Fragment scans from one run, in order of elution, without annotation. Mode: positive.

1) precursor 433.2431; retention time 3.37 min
strong (>30%): 169.135 197.128 120.084 217.133 121.083
medium (5-30%): 127.033 170.099 211.984 263.024 228.896

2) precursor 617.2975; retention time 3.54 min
strong (>30%): 617.301
medium (5-30%): 507.185 609.807 159.091 219.124 392.214 517.806 276.133 486.726 242.135

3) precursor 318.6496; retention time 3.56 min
strong (>30%): 120.081 110.071 156.076
medium (5-30%): 175.084 157.080 121.083 103.053 306.163 104.060 140.140

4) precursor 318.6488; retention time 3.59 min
strong (>30%): 120.079 156.075 121.082
medium (5-30%): 157.082 103.055 93.077 238.034 241.015 188.062 202.088

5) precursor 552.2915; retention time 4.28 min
strong (>30%): 184.073
medium (5-30%): 185.074 213.124 393.445 438.987 450.917 121.099 110.073 482.220 524.771

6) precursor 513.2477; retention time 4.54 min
strong (>30%): 202.086 120.079 267.153
medium (5-30%): 219.111 366.182 203.089 295.144 160.074 142.074 161.095

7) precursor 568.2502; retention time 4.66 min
strong (>30%): 277.179 351.216 249.186 383.240
medium (5-30%): 137.060 278.182 231.177 232.178 260.055 135.120

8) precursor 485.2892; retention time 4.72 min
strong (>30%): 412.283
medium (5-30%): 337.254 430.293 413.292 431.293 319.241 213.164 338.258 209.132 415.290

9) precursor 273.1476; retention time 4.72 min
strong (>30%): 244.132 235.122 213.123 253.130 105.069 255.136 248.761 145.109 131.996
medium (5-30%): 200.134

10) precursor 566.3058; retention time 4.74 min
strong (>30%): 184.074 277.179
medium (5-30%): 137.061 351.213 231.168 185.078 342.965 494.751 445.377 169.140

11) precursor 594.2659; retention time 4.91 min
strong (>30%): 303.195 377.229 409.256 378.235
medium (5-30%): 304.195 286.187 285.184 241.195 295.192 354.672

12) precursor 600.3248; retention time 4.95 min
strong (>30%): 184.075
medium (5-30%): 259.114 535.489 338.193 199.089 535.834 505.311 129.041 313.898 160.076

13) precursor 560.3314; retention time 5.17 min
strong (>30%): 184.073
medium (5-30%): 417.353 410.224 443.012 326.231 356.898 185.087 401.867 242.049 333.126

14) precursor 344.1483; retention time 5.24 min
strong (>30%): 156.034 344.147 228.055 263.127 289.158 293.052 237.059
medium (5-30%): 311.064 201.008 203.021

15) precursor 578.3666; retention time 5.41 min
strong (>30%): 578.369 560.354 104.107
medium (5-30%): 132.100 178.111 561.359 184.074 133.108 292.211 136.073

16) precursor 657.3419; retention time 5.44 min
strong (>30%): 333.242 145.050 334.259 145.102 97.027 161.132 173.133 119.084 201.074 133.098

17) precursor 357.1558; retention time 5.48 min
strong (>30%): 276.131 156.035 357.158 147.031
medium (5-30%): 228.060 130.999 203.016 297.161 277.129 311.067

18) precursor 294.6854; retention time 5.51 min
strong (>30%): 184.072 179.144 124.997
medium (5-30%): 117.999 293.171 185.073 247.204 226.743 198.973 123.081

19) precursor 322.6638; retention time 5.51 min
strong (>30%): 162.946 180.957 179.145 293.208 104.106 209.150 223.998
medium (5-30%): 198.965 236.987 303.262

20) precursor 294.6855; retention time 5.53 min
strong (>30%): 184.073
medium (5-30%): 124.999 188.035 179.144 204.939 236.168 118.960 136.001 180.193 276.232

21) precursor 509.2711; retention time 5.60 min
strong (>30%): 509.273 104.107 132.106
medium (5-30%): 407.451 181.086 279.157 351.068 334.835 403.280 321.232

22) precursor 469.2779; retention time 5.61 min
strong (>30%): 184.073
medium (5-30%): 123.078 217.017 341.124 255.119 185.085 306.154 467.312 94.070 197.120

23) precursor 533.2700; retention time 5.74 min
strong (>30%): 533.272
medium (5-30%): 260.082 124.080 352.195 530.746 308.114 184.076 375.114 166.061 350.114

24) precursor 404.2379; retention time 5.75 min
strong (>30%): 184.074 202.063
medium (5-30%): 240.104 341.176 282.097 143.019 185.075 297.143 141.166 264.184

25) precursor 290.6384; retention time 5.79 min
strong (>30%): 184.073 124.999 154.943 240.100 181.028 229.053 210.964 166.061 192.958 252.089

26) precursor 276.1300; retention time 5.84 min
strong (>30%): 156.036 131.002 149.009
medium (5-30%): 119.017 147.034 227.021 158.994 184.070 97.028 121.097

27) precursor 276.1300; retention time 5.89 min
strong (>30%): 131.002 156.037 227.016 147.029
medium (5-30%): 140.987 110.978 105.071 173.010 119.086 158.997

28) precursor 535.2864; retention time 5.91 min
strong (>30%): 535.288 104.107
medium (5-30%): 132.102 105.108 350.077 276.128 420.906 252.148 374.102 178.109

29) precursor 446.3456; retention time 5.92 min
strong (>30%): 236.148 446.345
medium (5-30%): 237.150 386.048 428.339 316.092 144.104 139.007 151.040 304.979

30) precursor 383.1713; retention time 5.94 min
strong (>30%): 302.144 383.167 228.054 367.199 156.038 293.061 311.059 304.155
medium (5-30%): 314.883 265.194

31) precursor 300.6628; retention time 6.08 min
strong (>30%): 104.107 184.072 234.132 132.102 240.099 198.971 178.105 162.947 125.001 180.957

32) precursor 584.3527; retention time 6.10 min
strong (>30%): 525.282
medium (5-30%): 526.288 104.107 527.287 184.074 425.263 562.370 304.142 367.198 481.251

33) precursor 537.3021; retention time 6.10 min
strong (>30%): 537.302
weak (<5%): 104.107 277.137 375.247 265.130 185.059 219.104 421.171 285.231 336.176

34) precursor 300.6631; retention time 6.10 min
strong (>30%): 184.074 162.949 104.108 132.100 180.959 112.991 234.134 240.097 198.965
medium (5-30%): 139.030

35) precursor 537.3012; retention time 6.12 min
strong (>30%): 537.304
medium (5-30%): 183.114 287.059 205.009 343.170 147.031 429.168 459.242 104.107 295.130

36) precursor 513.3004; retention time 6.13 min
strong (>30%): 513.301
medium (5-30%): 265.862
weak (<5%): 431.120 237.233 149.131 328.207 510.001 443.120 156.033 175.148

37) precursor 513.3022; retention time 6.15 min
strong (>30%): 513.297
medium (5-30%): 336.157 313.017 367.174 274.145 304.850 443.371 381.116 192.967 296.211

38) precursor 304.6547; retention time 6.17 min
strong (>30%): 184.073 240.100 125.001 181.027
medium (5-30%): 104.107 162.946 180.954 158.038 112.989 246.043

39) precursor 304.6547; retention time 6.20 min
strong (>30%): 184.077 112.988 104.106 240.095 192.956 162.946 288.923 212.239 210.964
medium (5-30%): 154.944

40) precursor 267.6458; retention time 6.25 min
strong (>30%): 98.984 184.072
medium (5-30%): 210.969 112.991 131.001 180.956 162.948 228.977 104.107 118.923

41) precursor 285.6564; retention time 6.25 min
strong (>30%): 184.073 112.990 210.969 244.030
medium (5-30%): 162.947 192.959 228.973 104.108 125.000 91.056

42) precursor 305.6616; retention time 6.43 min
strong (>30%): 240.100 184.074 136.932 125.000 228.976 121.102
medium (5-30%): 112.990 192.960 131.002 285.992

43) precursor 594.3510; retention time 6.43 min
strong (>30%): 207.997 146.983 389.303 535.278
medium (5-30%): 184.073 282.974 536.281 390.314 412.285 411.284

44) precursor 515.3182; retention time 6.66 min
strong (>30%): 515.320
medium (5-30%): 184.073 122.109 132.102 141.053 158.960 173.073 185.077 278.988 243.177

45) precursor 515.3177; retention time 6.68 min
strong (>30%): 515.324
medium (5-30%): 340.001 314.905 123.083 163.072 223.043 414.877 471.193 184.072 382.167

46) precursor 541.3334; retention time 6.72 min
strong (>30%): 541.336
medium (5-30%): 193.139 451.501 314.982 123.080 296.732 395.483 185.074 326.828 423.195

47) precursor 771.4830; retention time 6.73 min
strong (>30%): 771.484
medium (5-30%): 245.201 376.913 391.348 385.200 516.942 208.107 757.520 184.072 664.815

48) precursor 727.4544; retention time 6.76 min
strong (>30%): 727.458
medium (5-30%): 221.120 706.753 349.180 304.972 363.189 516.055 297.092 362.245 466.977

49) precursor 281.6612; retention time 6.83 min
strong (>30%): 112.990 184.073 192.955 104.106 228.976 136.932 154.940 162.947
medium (5-30%): 131.004 139.028

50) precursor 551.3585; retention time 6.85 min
strong (>30%): 184.074 551.355
medium (5-30%): 461.258 207.997 185.075 222.033 262.944 121.064 279.157 491.344

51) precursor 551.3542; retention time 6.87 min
strong (>30%): 551.352 184.073
medium (5-30%): 270.163 358.042 167.977 368.190 161.136 185.080 249.156 298.882

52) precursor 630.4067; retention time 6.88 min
strong (>30%): 363.213 571.337
medium (5-30%): 572.343 361.178 447.342 410.853 464.696 319.174 229.988 291.215

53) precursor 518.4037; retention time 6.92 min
strong (>30%): 518.405
medium (5-30%): 104.107 132.102 342.117 401.057 95.015 340.191 209.070 351.098 475.757

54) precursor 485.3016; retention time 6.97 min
strong (>30%): 445.269
medium (5-30%): 446.271 427.259 312.323 176.993
weak (<5%): 294.317 461.234 184.069 295.320 448.331

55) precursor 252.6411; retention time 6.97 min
strong (>30%): 136.930
medium (5-30%): 179.137 98.973 180.961 169.938 189.035 210.969 120.074 211.940 154.942

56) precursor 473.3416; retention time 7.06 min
strong (>30%): 473.341
medium (5-30%): 405.237 340.988 360.668 219.074 249.181 379.359 314.149 224.072 383.720

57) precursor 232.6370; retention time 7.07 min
strong (>30%): 193.098
medium (5-30%): 221.128 227.089 166.076 184.093 175.089 99.986 131.086 193.075 156.046

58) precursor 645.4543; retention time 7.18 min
strong (>30%): 645.454 104.110 194.999 183.063 468.867 191.038
medium (5-30%): 221.156 571.168 403.349 643.389

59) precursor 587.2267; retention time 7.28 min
strong (>30%): 587.229
medium (5-30%): 543.240 483.222 527.216 335.217 345.249 544.245 149.009 487.206 387.256

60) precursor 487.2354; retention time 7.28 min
strong (>30%): 367.193 368.197
medium (5-30%): 471.326 367.121 309.911 166.069 371.178 386.196 218.065 206.094

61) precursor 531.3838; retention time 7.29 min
strong (>30%): 531.386
medium (5-30%): 459.276 329.142 393.161 471.265 399.062 460.317 188.154 446.360 249.143

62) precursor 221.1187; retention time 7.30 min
strong (>30%): 131.001 112.991 91.055 117.068 219.068 129.070 145.100 145.059
medium (5-30%): 105.071 125.073

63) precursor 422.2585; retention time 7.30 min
strong (>30%): 403.281
medium (5-30%): 404.283 385.276 367.192 221.119 420.297 175.150 269.238 181.041 400.838

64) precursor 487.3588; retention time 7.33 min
strong (>30%): 487.362 367.193
medium (5-30%): 368.195 313.081 175.007 377.686 210.956 195.008 361.352 178.052

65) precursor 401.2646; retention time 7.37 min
strong (>30%): 399.307
medium (5-30%): 189.172 173.133 187.114 353.245 223.917 100.987 202.909 107.084 308.974

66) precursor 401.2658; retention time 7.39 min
strong (>30%): 399.307
medium (5-30%): 342.272 226.896 129.035 331.207 307.081 139.002 173.102 131.048 115.074

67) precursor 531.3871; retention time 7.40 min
strong (>30%): 531.384 343.196
medium (5-30%): 529.070 377.257 350.863 381.237 146.123 473.328 222.947 333.183

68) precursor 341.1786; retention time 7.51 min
strong (>30%): 341.177 223.064 111.985
medium (5-30%): 193.052 105.068 131.086 119.018 221.078 166.030 205.047

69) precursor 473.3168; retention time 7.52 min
strong (>30%): 341.178
medium (5-30%): 359.186 342.181 360.195 119.085 121.104 345.168 459.306 261.182 197.131

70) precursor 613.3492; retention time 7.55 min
strong (>30%): 237.164 149.096 223.150 209.133 553.326 224.152 173.131 233.135 187.115 211.150

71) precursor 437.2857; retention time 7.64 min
strong (>30%): 403.284 349.193
medium (5-30%): 349.247 404.360 112.109 110.108 375.226 338.230 227.055 173.073

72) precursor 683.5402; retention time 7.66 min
strong (>30%): 353.265 355.220 354.271
medium (5-30%): 356.230 544.201 355.267 415.282 184.082 532.523 184.122

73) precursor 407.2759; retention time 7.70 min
strong (>30%): 407.276 295.153 282.179
medium (5-30%): 205.161 281.174 371.191 284.943 296.155 180.180 143.089

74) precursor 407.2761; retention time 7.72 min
strong (>30%): 407.279
medium (5-30%): 295.154 281.172 241.105 149.136 373.279 292.225 310.172 387.382 272.162

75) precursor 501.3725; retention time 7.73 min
strong (>30%): 501.373
medium (5-30%): 499.321 183.044 433.286 203.167 485.332 459.255 375.277 472.316 486.315

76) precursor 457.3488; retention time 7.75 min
strong (>30%): 457.344
medium (5-30%): 331.212 254.909 216.991 258.986 211.025 431.282 313.203 163.112 214.130

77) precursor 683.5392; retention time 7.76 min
strong (>30%): 353.265
medium (5-30%): 184.070 354.266 355.273 356.213 421.338 309.181 353.081 353.986 506.255

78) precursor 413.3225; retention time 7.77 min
strong (>30%): 413.322
medium (5-30%): 367.197 125.020 185.983 387.288 313.275 368.205 276.897 363.246 190.993

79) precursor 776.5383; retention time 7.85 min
strong (>30%): 184.074 776.541
medium (5-30%): 397.760 435.245 267.120 633.482 257.161 429.298 104.108 367.187

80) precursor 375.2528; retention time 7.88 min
strong (>30%): 371.226 327.214 138.047 190.172 191.142 244.091 283.162 123.116 155.013 107.091

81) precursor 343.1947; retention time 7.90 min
strong (>30%): 343.197
medium (5-30%): 133.101 137.029 131.015 107.086 111.984 193.055 263.095 166.033 215.113

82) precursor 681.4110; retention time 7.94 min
strong (>30%): 681.408 297.206
medium (5-30%): 603.387 527.312 640.680 479.153 329.239 292.126 298.212 147.087

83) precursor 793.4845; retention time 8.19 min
strong (>30%): 184.075
medium (5-30%): 631.433 731.501 790.574 283.206 791.570 332.229 789.551 745.790 791.472

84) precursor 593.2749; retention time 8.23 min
strong (>30%): 593.271
medium (5-30%): 533.255 112.080 591.370 565.287 214.958 247.021 460.227 463.409 534.253

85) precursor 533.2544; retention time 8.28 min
strong (>30%): 533.258 515.240 516.240
medium (5-30%): 342.172 531.378 326.159 464.348 161.067 520.390 341.197

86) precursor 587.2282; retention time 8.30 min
strong (>30%): 587.227
medium (5-30%): 543.243 511.207
weak (<5%): 527.196 483.213 544.242 485.236 528.213 484.226 503.264

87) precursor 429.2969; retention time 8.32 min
strong (>30%): 411.284 412.290
medium (5-30%): 427.338 107.968 303.243 255.122 140.956 349.232 427.245 137.029

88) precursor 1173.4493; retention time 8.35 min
strong (>30%): 587.227 588.229
medium (5-30%): 589.227 200.949 544.330 587.335 788.552 549.165 586.568 625.801

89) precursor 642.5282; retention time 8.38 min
strong (>30%): 642.529
medium (5-30%): 281.175 507.187 195.096 640.518 235.089 157.104 155.068 135.084 171.120

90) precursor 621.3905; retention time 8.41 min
strong (>30%): 621.387
medium (5-30%): 563.350 207.173 564.346 200.997 471.289 529.405 129.993 209.139 165.165

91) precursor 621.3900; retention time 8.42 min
strong (>30%): 621.391 563.345 564.357
medium (5-30%): 561.236 619.242 336.220 371.282 323.111 207.174 619.544

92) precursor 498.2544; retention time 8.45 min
strong (>30%): 341.178 347.140 361.159 313.147 498.255 342.182 331.160
medium (5-30%): 219.054 280.132 127.040

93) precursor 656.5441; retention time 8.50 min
strong (>30%): 656.542 158.970
medium (5-30%): 411.284 439.157 191.103 205.123 275.164 654.530 464.331 135.113

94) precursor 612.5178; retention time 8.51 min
strong (>30%): 612.520
medium (5-30%): 297.206 177.163 239.237 298.208 200.947 269.168 356.267 534.196 610.505

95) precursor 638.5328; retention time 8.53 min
strong (>30%): 638.531
medium (5-30%): 298.204 297.205 135.116 113.095
weak (<5%): 195.171 147.118 265.258 636.515 151.143

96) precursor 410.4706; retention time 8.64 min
strong (>30%): 410.471
medium (5-30%): 188.232 225.182 242.278 356.148 253.143 182.044 213.096 371.172 321.052

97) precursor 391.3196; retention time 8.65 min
strong (>30%): 179.143
medium (5-30%): 180.144 123.082 151.150 289.158 194.159 125.096 193.159 184.077 111.077

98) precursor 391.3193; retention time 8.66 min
strong (>30%): 179.143
medium (5-30%): 335.256 123.081 121.103 359.297 391.319 193.158 193.117 289.214 135.081

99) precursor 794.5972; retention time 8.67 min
strong (>30%): 184.074
medium (5-30%): 431.312 794.600 791.568 432.311 393.293 259.207 792.590 185.073 433.290

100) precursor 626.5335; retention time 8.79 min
strong (>30%): 626.536
medium (5-30%): 200.954 311.218 624.535 357.143 285.948 169.099 171.115 165.127 226.951

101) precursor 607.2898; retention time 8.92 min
strong (>30%): 607.291
medium (5-30%): 547.263 200.949 605.446 121.106 549.286
weak (<5%): 257.192 95.084 605.398 109.099

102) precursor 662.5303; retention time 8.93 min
strong (>30%): 603.457 604.456
medium (5-30%): 256.975 289.116 185.085 319.186 167.147 235.171 419.930 602.679

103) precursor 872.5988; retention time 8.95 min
strong (>30%): 872.608
medium (5-30%): 791.462 465.365 218.924 556.901 265.146 132.102 870.452 401.938 449.785

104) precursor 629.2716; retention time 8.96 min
strong (>30%): 629.272
medium (5-30%): 283.183 132.091 208.127 270.863 252.880 226.953 627.420 243.937 135.079

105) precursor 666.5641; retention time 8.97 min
strong (>30%): 666.566
medium (5-30%): 297.201 604.471 664.551 144.102 163.142 177.158 298.201 112.118 630.394

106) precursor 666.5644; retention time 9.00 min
strong (>30%): 666.564
medium (5-30%): 329.242 604.464 297.205 609.484 465.217 200.951 341.237 226.964 177.159

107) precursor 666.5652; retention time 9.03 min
strong (>30%): 666.563
medium (5-30%): 297.209 540.472 200.959 144.106 649.109 326.889 663.522 293.286 148.013

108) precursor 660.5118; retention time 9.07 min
strong (>30%): 518.494 500.482 519.497 262.253
medium (5-30%): 501.484 263.257 280.262 520.505 598.466 521.503

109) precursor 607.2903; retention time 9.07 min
strong (>30%): 607.289
medium (5-30%): 548.273 547.268 200.955 513.256 177.163 471.331 381.210 385.872 422.937

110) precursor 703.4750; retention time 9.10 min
strong (>30%): 703.477
medium (5-30%): 274.261 135.077 424.326 107.959 417.300 438.507 558.368 294.939 362.932

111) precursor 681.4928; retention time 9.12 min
strong (>30%): 540.476 638.453 681.495
medium (5-30%): 164.008 639.448 541.477 542.489 518.487 338.948 200.953

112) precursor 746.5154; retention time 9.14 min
strong (>30%): 746.521 184.076
medium (5-30%): 266.148 206.889 563.364 293.225 744.192 154.127 730.665 362.931

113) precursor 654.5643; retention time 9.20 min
strong (>30%): 654.567
medium (5-30%): 226.953 281.279 311.221 413.278 652.559 158.970 280.119 267.276 144.104

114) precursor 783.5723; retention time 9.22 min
strong (>30%): 393.297 413.266
medium (5-30%): 394.300 184.074 414.270 395.302
weak (<5%): 764.564 765.560 301.137 186.077

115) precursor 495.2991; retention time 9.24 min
strong (>30%): 495.300
medium (5-30%): 158.964
weak (<5%): 289.164 365.202 333.147 154.083 241.977 487.922 297.147 319.789

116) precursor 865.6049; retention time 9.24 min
strong (>30%): 495.300 393.298 496.302
medium (5-30%): 395.295 388.858 393.374 397.327 799.494 216.920 493.313

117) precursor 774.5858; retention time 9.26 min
strong (>30%): 774.589
medium (5-30%): 200.955 226.953 362.926 184.070 519.357 490.374 244.977 593.245 401.225

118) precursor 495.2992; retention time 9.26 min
strong (>30%): 495.299
medium (5-30%): 158.959 182.912 265.101 273.895 172.093 315.155 148.107 413.281 493.318

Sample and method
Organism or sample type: Acropora yongei
Acquired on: maXis
Study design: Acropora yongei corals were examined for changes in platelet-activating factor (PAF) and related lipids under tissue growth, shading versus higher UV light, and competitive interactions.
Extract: 70% methanol
Method: C18 UPLC, positive ESI, maXis Q-TOF
Material: coral tissue extract
Title: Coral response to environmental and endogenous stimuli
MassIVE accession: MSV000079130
